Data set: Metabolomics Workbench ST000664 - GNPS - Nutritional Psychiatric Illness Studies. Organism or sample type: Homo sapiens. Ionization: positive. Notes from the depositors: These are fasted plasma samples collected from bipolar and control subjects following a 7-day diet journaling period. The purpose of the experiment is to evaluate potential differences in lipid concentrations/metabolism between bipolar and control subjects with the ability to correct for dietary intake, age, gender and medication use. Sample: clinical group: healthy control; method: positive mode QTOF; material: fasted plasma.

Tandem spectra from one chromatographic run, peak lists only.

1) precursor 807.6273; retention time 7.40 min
strong (>30%): 807.6287
medium (5-30%): 184.0739 624.5659 748.5595
weak (<5%): 185.0746 579.5344 720.5538 749.5978 785.6443 786.5984

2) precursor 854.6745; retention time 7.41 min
strong (>30%): 796.6182
medium (5-30%): 184.0732 854.6654

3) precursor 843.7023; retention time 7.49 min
strong (>30%): 785.6507
medium (5-30%): 184.0740 843.6983
weak (<5%): 785.5794

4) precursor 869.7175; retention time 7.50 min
strong (>30%): 811.6652
medium (5-30%): 184.0737 869.7172
weak (<5%): 811.5825

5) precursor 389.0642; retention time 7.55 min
strong (>30%): 195.0369
medium (5-30%): 116.9689 371.0550 389.0664
weak (<5%): 134.9796

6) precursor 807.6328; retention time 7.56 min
strong (>30%): 807.6294
medium (5-30%): 624.5656 748.5576
weak (<5%): 184.0748

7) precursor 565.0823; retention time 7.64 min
strong (>30%): 371.0543
medium (5-30%): 195.0362 310.9982 329.0085 565.0831

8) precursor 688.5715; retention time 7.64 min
strong (>30%): 495.4037 688.5681
medium (5-30%): 271.1912 341.3075 509.4155 523.4388 537.4495 551.4670 565.4737 581.4724 635.5957 653.5437
weak (<5%): 229.1466 285.2100 481.3818 512.4302 565.4970 567.4534 579.4798 579.5017 671.5400

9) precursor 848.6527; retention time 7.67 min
strong (>30%): 848.6479
medium (5-30%): 184.0742 790.6173
weak (<5%): 789.6100

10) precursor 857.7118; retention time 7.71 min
strong (>30%): 195.0368 799.6564
medium (5-30%): 184.0742

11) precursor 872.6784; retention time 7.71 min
strong (>30%): 814.6304 872.6657
medium (5-30%): 184.0739

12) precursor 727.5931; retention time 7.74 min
strong (>30%): 686.4340 727.5954
medium (5-30%): 59.0629
weak (<5%): 642.4998 642.5213 685.4479

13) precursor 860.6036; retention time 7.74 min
strong (>30%): 860.6039
medium (5-30%): 677.5370 801.5210 802.6263
weak (<5%): 184.0741 195.0359 196.0436 579.5432 655.5641 666.4331 666.4706 666.5159 677.5716 761.5757 774.5811 801.4919 801.5615 801.6692 802.5592 802.6725 802.6865 821.6306

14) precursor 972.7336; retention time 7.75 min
strong (>30%): 630.6145 954.7166 972.7262
medium (5-30%): 264.2665 612.6078 648.6240 792.6630
weak (<5%): 912.5893

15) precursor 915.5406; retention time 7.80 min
strong (>30%): 253.0891 721.5049
medium (5-30%): 59.0631 195.0363 833.6422 857.4802
weak (<5%): 721.5783

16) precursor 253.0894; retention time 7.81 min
strong (>30%): 59.0632 116.9685 195.0365
medium (5-30%): 134.9798 253.0903

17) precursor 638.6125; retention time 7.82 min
strong (>30%): 603.5200
medium (5-30%): 337.2730 338.2765 339.2831 340.2914 341.2966 621.5345
weak (<5%): 283.2591 311.2960 602.5167

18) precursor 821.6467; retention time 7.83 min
strong (>30%): 821.6465
medium (5-30%): 638.5795 762.5762 763.6008
weak (<5%): 184.0736

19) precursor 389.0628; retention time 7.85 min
strong (>30%): 195.0367
medium (5-30%): 116.9684 371.0535 389.0671
weak (<5%): 134.9784

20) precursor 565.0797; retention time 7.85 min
strong (>30%): 371.0554
medium (5-30%): 195.0370 329.0056
weak (<5%): 116.9693 310.9980 565.0743

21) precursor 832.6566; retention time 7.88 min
strong (>30%): 774.6360 832.6558
medium (5-30%): 184.0736
weak (<5%): 612.6063 803.1185

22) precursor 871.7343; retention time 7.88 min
strong (>30%): 813.6804
medium (5-30%): 184.0741 871.7333

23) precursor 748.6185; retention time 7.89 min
strong (>30%): 748.6164
medium (5-30%): 184.0733 607.5630
weak (<5%): 311.2931

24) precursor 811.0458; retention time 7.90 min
strong (>30%): 627.5873 751.5761 792.6661
medium (5-30%): 184.0730 264.2678 612.6039 626.5822 630.6130 750.5728 750.6036
weak (<5%): 627.5329 628.5876 808.5953

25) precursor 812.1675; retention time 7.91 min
strong (>30%): 184.0733 787.6688 788.6676 809.6457 810.6518
medium (5-30%): 185.0759 626.5781 627.5879 628.5856 652.6035 750.5677 751.5787 752.5835 776.5919 777.5920 793.6632 812.1663
weak (<5%): 264.2661 627.5352 630.6136 653.6060 750.5965 777.5673 810.5828

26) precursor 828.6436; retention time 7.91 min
strong (>30%): 770.6005 828.6478
medium (5-30%): 184.0729 768.5020 810.6540 821.6426
weak (<5%): 185.0795 645.4890 648.6127 666.6370 769.4895 776.5730 785.5398 809.6428 810.6884 824.6617

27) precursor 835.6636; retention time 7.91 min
strong (>30%): 835.6618
medium (5-30%): 652.5983 776.5922

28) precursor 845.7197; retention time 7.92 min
strong (>30%): 787.6644
medium (5-30%): 184.0732 845.7164

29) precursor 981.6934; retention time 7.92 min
strong (>30%): 787.6643
medium (5-30%): 184.0731 981.6927

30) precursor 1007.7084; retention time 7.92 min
strong (>30%): 813.6816
medium (5-30%): 184.0734 1007.7098

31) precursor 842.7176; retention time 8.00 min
strong (>30%): 784.5809
medium (5-30%): 184.0734 662.6443 766.6476
weak (<5%): 185.0760

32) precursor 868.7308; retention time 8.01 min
strong (>30%): 810.5967
medium (5-30%): 184.0733
weak (<5%): 808.5073

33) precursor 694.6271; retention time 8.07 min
strong (>30%): 579.5322 694.6313
medium (5-30%): 100.1131 634.4829

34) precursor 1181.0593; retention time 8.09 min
strong (>30%): 551.5028 577.5164 612.5510
medium (5-30%): 313.2728 339.2885 586.5396 595.5265 1181.0603
weak (<5%): 569.5094

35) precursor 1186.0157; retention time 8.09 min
strong (>30%): 591.4926 617.5091 1186.0095

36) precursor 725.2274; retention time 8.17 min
strong (>30%): 725.2289
medium (5-30%): 59.0635 621.0394 643.5275
weak (<5%): 195.0391 377.2345 414.8231 426.9970 427.0110 445.0148 448.9991 473.0620 478.9918 542.4861 578.5212 603.0218 603.0500 637.0562 643.5828 665.0026 666.4850 722.8809

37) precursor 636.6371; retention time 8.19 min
strong (>30%): 636.6363
medium (5-30%): 59.0631 337.2753 339.2872 601.5146 618.6156
weak (<5%): 252.2665 264.2686 282.2783 313.2764 554.4482 578.5839 619.5144 619.5531

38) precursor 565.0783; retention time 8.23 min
strong (>30%): 371.0540
medium (5-30%): 195.0349 329.0058 565.0738
weak (<5%): 268.9537 353.0495

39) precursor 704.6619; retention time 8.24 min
strong (>30%): 704.6626
medium (5-30%): 59.0632 184.0731
weak (<5%): 185.0780 262.2526 419.2681 628.5755 628.6174 646.6053 669.5789

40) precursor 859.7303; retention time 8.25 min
strong (>30%): 801.6812
medium (5-30%): 184.0728 859.7316

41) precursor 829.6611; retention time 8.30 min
strong (>30%): 184.0741 631.6208 811.6808 823.6614
medium (5-30%): 185.0785 186.0813 264.2682 265.2744 630.6171 633.6281 649.6335 764.5958 776.5821 776.6103
weak (<5%): 195.0387 619.6170 646.4919 652.5917 764.5645 764.6180 770.4846 826.9961

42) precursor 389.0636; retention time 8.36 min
strong (>30%): 195.0367
medium (5-30%): 116.9686 371.0553 389.0660
weak (<5%): 134.9790

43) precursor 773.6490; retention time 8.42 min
strong (>30%): 632.6351 773.6431
medium (5-30%): 184.0734 614.6251
weak (<5%): 264.2699 712.5990 755.6492

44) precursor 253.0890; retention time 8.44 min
strong (>30%): 59.0633 116.9688 195.0362
medium (5-30%): 134.9784 253.0879

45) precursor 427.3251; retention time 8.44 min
strong (>30%): 427.3271
medium (5-30%): 162.9465 264.2617 324.3210 418.3235
weak (<5%): 136.9314 179.0016 180.9634 232.9896 262.9775 295.2081

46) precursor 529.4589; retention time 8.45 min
strong (>30%): 165.0553 221.1181 259.1682 529.4575
medium (5-30%): 147.0435 203.1063 277.1710 473.3948
weak (<5%): 57.0732 277.1883 335.1197 335.2257 473.4248

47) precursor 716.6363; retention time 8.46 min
strong (>30%): 681.5996
medium (5-30%): 341.3043 415.3418 699.6074 716.6379
weak (<5%): 267.2678 607.5635

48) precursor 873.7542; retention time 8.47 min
strong (>30%): 815.6979
medium (5-30%): 184.0744 873.7477

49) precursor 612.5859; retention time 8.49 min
strong (>30%): 313.2753 339.2899 577.5164
medium (5-30%): 264.2690 594.5977

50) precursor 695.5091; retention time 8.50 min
strong (>30%): 635.4888 695.5081
medium (5-30%): 295.1926 323.2242 580.5370
weak (<5%): 313.2030 341.2341 369.2367 379.2526 397.2607 579.4597 653.4929

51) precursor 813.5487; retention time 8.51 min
strong (>30%): 184.0733 217.0182 619.5249
medium (5-30%): 633.6374 795.6854 813.5436
weak (<5%): 264.2664
